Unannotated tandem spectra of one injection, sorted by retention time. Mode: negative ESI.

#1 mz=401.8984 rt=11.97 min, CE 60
58.9003[13]; 61.9869[999]; 126.0902[13]; 141.9249[13]; 177.1539[15]

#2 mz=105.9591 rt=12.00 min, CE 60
62.9489[17]; 64.0051[19]; 65.0131[64]; 105.9591[999]

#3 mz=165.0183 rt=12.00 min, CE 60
56.1801[76]; 60.7788[62]; 66.0083[999]; 66.8037[61]; 89.9245[83]; 92.3440[368]; 136.3916[76]; 159.1075[88]

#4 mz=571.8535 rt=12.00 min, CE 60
144.8789[692]; 247.1891[687]; 364.9644[820]; 509.0123[999]

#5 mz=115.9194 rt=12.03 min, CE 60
99.9243[999]; 100.9245[82]; 115.9193[113]

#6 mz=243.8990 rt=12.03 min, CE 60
61.9869[999]; 89.9241[12]; 119.9224[13]

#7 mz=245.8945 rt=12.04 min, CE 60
61.9869[999]; 63.9912[11]; 91.9198[23]

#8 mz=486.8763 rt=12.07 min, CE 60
142.0993[985]; 190.7917[906]; 286.2841[972]; 310.9836[999]

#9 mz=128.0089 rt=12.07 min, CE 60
61.3758[853]; 68.4354[815]; 74.0609[999]; 80.8884[824]; 95.2012[906]

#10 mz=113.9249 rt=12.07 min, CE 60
51.0640[12]; 57.2998[14]; 61.1310[15]; 69.7740[13]; 77.2678[15]; 97.9299[999]; 110.7131[16]; 113.9251[228]

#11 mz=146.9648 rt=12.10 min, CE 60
61.9869[999]

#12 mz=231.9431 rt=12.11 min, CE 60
61.9869[999]; 92.3418[54]

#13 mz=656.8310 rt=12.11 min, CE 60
116.0500[628]; 278.9060[604]; 322.9759[626]; 521.0653[999]; 549.3743[622]

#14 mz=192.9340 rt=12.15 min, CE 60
64.9842[185]; 65.9970[999]; 73.9886[172]; 99.9247[869]

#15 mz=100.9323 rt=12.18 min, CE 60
99.9244[999]; 100.9245[86]; 100.9322[84]; 100.9595[43]

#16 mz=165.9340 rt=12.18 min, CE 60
66.0083[999]; 72.8879[45]; 89.9241[124]; 92.8664[48]

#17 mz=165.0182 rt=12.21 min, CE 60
61.9867[128]; 66.0083[999]; 89.9242[483]; 107.1139[90]

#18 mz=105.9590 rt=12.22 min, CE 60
64.0053[15]; 65.0130[50]; 65.9969[15]; 80.1138[11]; 105.9591[999]

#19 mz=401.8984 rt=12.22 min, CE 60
58.9678[10]; 61.9869[999]; 90.8745[13]; 164.8586[13]

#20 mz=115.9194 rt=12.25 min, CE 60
99.9244[999]; 100.9244[74]; 115.9194[131]

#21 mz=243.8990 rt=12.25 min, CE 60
61.9869[999]; 89.9241[28]; 119.9226[13]

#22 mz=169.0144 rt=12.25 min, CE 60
50.1489[129]; 52.8574[139]; 65.9970[999]; 90.8792[135]; 92.3402[168]; 114.0085[225]; 120.3055[126]

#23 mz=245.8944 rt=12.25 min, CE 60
61.9869[999]

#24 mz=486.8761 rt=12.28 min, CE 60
69.9135[746]; 74.9423[910]; 76.0118[819]; 164.0327[986]; 395.0970[999]

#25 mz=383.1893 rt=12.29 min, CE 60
61.9870[81]; 63.9761[50]; 99.9243[957]; 100.9321[61]; 115.9192[259]; 116.9273[999]

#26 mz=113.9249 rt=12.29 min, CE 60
97.9299[999]; 113.9250[221]

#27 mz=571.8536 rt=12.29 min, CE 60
82.3471[178]; 92.3433[999]; 128.6835[206]; 326.4153[194]; 340.5963[194]; 354.8828[205]

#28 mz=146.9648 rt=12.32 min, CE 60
61.9869[999]

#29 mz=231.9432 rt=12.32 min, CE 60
61.9870[999]; 99.9246[17]; 134.8941[16]; 175.1865[10]

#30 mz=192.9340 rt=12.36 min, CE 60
65.9970[999]; 99.9242[821]; 109.9325[248]; 120.0403[141]; 141.8178[163]; 148.8655[135]

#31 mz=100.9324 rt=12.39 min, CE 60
83.9296[69]; 100.9322[999]

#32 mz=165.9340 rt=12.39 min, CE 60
64.9893[37]; 66.0084[999]; 72.3456[41]; 92.3421[100]; 125.9276[55]

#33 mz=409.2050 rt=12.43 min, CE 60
58.0581[95]; 99.9245[961]; 115.9189[141]; 116.9273[999]; 152.9092[110]; 199.1020[108]; 216.0049[120]; 334.8797[107]

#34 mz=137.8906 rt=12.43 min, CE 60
73.0486[42]; 93.0330[250]; 99.9244[999]; 100.9244[307]; 101.9225[163]; 137.8905[79]

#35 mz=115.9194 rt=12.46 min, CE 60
99.9244[999]; 100.9245[80]; 115.9194[112]

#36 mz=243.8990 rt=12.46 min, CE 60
61.9869[999]; 89.9243[24]

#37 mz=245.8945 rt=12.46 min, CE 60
61.9869[999]; 91.9198[29]; 121.9178[13]

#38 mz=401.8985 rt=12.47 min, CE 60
61.9869[999]; 64.9421[15]; 74.6898[13]; 74.6942[11]; 92.3431[57]; 110.9672[14]; 112.7041[11]; 165.5881[12]; 170.3002[14]; 186.2605[13]

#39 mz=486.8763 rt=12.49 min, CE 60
71.3328[752]; 85.4413[863]; 262.1278[999]; 306.4761[822]; 319.7086[913]; 409.7336[877]

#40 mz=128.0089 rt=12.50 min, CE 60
55.0957[425]; 63.5936[426]; 99.9244[999]; 105.1307[437]

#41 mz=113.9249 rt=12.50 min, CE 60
92.3401[36]; 97.9300[999]; 113.9251[223]

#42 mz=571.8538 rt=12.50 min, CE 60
181.1951[817]; 269.7870[941]; 270.0915[883]; 363.7037[999]

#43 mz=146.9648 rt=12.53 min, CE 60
61.9869[999]

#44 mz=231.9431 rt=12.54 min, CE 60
61.9869[999]; 116.9199[14]; 132.8991[11]; 134.8934[17]

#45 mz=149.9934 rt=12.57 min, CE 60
61.9871[999]; 88.9574[624]; 90.0686[579]; 98.0186[610]; 104.8572[543]; 124.0830[696]

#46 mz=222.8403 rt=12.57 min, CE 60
56.9775[67]; 99.9245[999]; 114.9029[72]; 149.1656[69]

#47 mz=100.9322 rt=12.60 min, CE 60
99.9245[999]; 100.9246[90]; 100.9323[86]; 100.9596[128]

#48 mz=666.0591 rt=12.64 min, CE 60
50.2447[720]; 57.6769[567]; 61.9868[999]; 71.1413[566]; 81.6018[612]; 92.3420[852]; 160.5816[645]; 271.7802[724]; 298.4494[693]

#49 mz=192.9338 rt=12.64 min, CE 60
53.0425[118]; 55.0460[143]; 65.9970[999]; 93.0078[180]; 99.9243[922]; 129.1387[188]

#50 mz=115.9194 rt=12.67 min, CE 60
99.9244[999]; 100.9245[86]; 115.9194[126]

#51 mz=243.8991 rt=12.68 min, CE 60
61.9869[999]; 89.9241[21]; 99.9244[61]; 119.9223[22]; 164.0102[10]

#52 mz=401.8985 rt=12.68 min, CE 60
56.9063[17]; 61.9869[999]; 93.9548[18]; 140.8850[21]; 183.9554[17]

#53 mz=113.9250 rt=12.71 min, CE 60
97.9299[999]; 113.9249[222]

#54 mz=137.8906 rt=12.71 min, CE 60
93.0331[308]; 99.9245[999]; 100.9244[347]; 101.9225[97]; 137.8907[62]

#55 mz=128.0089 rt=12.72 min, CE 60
63.4575[166]; 77.8220[181]; 80.5664[170]; 99.9244[999]; 108.5979[184]

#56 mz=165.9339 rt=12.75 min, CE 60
54.3452[121]; 54.4941[98]; 63.7326[108]; 64.1916[109]; 66.0084[999]; 73.7958[129]; 92.3442[120]; 107.8199[129]; 120.4758[119]; 137.6314[131]

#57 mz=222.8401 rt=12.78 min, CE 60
55.2664[33]; 57.2386[33]; 57.2821[36]; 71.5914[33]; 99.9244[999]; 112.0951[41]; 215.4858[51]

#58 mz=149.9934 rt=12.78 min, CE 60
67.8927[678]; 77.1055[719]; 118.8975[999]; 141.0785[797]

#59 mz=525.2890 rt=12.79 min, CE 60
79.9559[999]; 96.9585[46]; 121.0645[58]; 149.0597[400]; 435.7560[40]

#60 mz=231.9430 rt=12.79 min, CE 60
61.9869[999]; 97.9297[18]; 98.8682[19]; 99.9241[23]; 101.9326[22]; 116.9194[31]; 132.8990[31]; 134.8938[19]

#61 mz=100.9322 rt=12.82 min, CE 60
99.9244[999]; 100.9245[76]; 100.9322[77]; 100.9595[89]

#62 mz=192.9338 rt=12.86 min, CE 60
65.9971[960]; 81.0322[91]; 91.9499[102]; 92.9144[117]; 99.9243[999]; 109.9328[404]; 154.8576[117]; 181.2243[125]

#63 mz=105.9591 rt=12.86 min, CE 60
55.4235[47]; 65.0132[72]; 84.4508[57]; 105.9590[999]

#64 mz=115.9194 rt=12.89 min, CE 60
99.9244[999]; 100.9245[84]; 115.9194[125]

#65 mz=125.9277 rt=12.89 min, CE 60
51.7576[301]; 68.8899[354]; 71.1385[357]; 75.8048[360]; 78.0975[358]; 99.9246[999]; 114.1834[412]

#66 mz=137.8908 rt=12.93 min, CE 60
93.0331[553]; 99.9244[999]; 100.9243[570]; 101.9226[134]; 111.1144[62]; 137.8906[100]

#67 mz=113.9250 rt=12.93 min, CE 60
97.9299[999]; 113.9249[257]

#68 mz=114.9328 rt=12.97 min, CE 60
97.9300[33]; 99.9244[999]

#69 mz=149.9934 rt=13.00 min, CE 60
92.3370[693]; 92.3436[999]; 100.8764[904]

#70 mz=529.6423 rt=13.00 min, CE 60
66.4418[659]; 92.3424[999]; 96.9595[800]; 101.7009[827]; 124.5455[860]; 155.5028[766]; 199.3397[808]; 426.9270[923]

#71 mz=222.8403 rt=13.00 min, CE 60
62.0621[57]; 84.4753[59]; 92.3395[149]; 92.3453[171]; 99.9244[999]; 113.6969[58]; 121.6202[61]; 123.9007[67]; 139.7356[85]; 182.6724[69]

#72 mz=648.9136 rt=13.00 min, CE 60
61.0034[925]; 61.0344[780]; 62.9667[779]; 79.9842[786]; 98.0139[836]; 239.0606[819]; 426.2696[999]

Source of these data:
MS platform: Thermo Q Exactive Orbitrap
Sample: run type: pooled QC; material: Feces; duration: 2 weeks; chromatography: Reversed phase; ACQUITY UPLC HSS T3 (100 x 2.1mm, 1.8um)
Study: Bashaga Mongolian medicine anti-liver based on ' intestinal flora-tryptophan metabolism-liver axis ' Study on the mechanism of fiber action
